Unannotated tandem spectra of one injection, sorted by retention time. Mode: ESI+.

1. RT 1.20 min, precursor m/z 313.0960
197.081:4812;211.067:3435;212.098:1727;227.123:3804;228.091:2236;231.057:1483;253.165:4302;257.052:2781;267.182:10000;268.116:1632;
277.150:2454;293.031:2004;293.902:1577;295.118:6938

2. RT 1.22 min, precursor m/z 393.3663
199.062:2155;219.124:1786;251.140:1406;261.110:2371;267.099:2639;268.131:10000;269.096:2783;319.924:1622;335.176:4087;360.067:7329;
374.152:3254;376.096:2981;377.091:2424;391.399:1427

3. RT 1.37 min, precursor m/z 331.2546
199.099:368;226.107:315;227.126:595;228.269:524;239.107:427;257.138:404;261.147:354;267.150:1593;295.142:609;296.358:381;
312.080:401;313.197:10000;313.358:1404;314.121:1576

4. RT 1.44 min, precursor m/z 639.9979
196.100:4797;214.041:6704;427.116:6748;430.061:6992;459.178:4741;527.262:6260;565.195:5117;572.870:5015;581.327:5928;593.917:8701;
595.057:4963;603.181:5200;605.188:10000;622.046:6704

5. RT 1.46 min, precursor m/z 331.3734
199.147:299;211.158:592;225.043:414;227.095:802;239.233:358;255.074:308;267.081:1223;295.093:639;296.149:577;301.910:343;
312.121:439;313.184:10000;313.342:1493;314.218:1847

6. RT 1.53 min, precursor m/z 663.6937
268.959:649;334.149:598;366.056:659;495.297:2147;496.222:1865;551.264:6577;552.271:3127;588.374:635;607.318:10000;608.294:2922;
620.130:590;628.058:662;634.679:853;644.989:654

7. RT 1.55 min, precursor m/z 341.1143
109.117:6426;134.992:4216;185.105:5786;189.091:4282;247.240:5190;265.242:7832;266.030:6094;303.017:5713;308.916:4307;321.068:9048;
321.926:7480;323.156:6245;323.987:6890;324.982:10000

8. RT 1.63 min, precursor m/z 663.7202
495.282:1220;496.240:933;497.244:1014;551.232:8755;551.567:653;552.266:3198;606.920:1029;607.309:10000;607.449:964;608.233:2429;
608.402:1145;639.336:688;644.993:785;647.218:661

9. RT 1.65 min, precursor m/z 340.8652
148.976:4497;210.007:7114;264.038:4792;265.114:3647;279.079:3845;304.666:3464;306.072:3223;311.121:7588;316.088:3884;320.946:8647;
322.196:10000;325.059:5742;326.116:5229;339.179:4097

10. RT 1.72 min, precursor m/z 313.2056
171.113:1647;187.115:1592;227.133:4741;228.151:5229;231.110:1611;251.258:2242;253.154:2327;257.034:2981;267.190:10000;280.089:1675;
293.250:1680;294.043:2625;295.057:2839;296.025:2693

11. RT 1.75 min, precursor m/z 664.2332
409.225:674;495.149:1669;496.282:854;497.226:955;501.016:712;521.022:826;551.276:7368;552.243:4136;589.117:677;607.306:10000;
608.264:3997;623.015:685;644.715:673;646.916:1245

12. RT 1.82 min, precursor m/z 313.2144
157.083:1774;159.031:1483;211.234:2122;227.132:7773;228.070:3181;229.195:1890;239.148:1782;253.179:2180;257.062:1826;267.132:10000;
277.202:1821;293.191:2896;295.107:5967;296.258:2122

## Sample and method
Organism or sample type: Fungi
Instrument: amaZon X
Preparation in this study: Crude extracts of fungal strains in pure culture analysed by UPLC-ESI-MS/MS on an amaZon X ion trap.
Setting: root endosphere isolate
Method: UPLC-ESI-MS/MS, amaZon X
Material: crude extract of pure fungal culture
Data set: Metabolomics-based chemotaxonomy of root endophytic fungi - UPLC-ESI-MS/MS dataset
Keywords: Endophytes, Fungi
MassIVE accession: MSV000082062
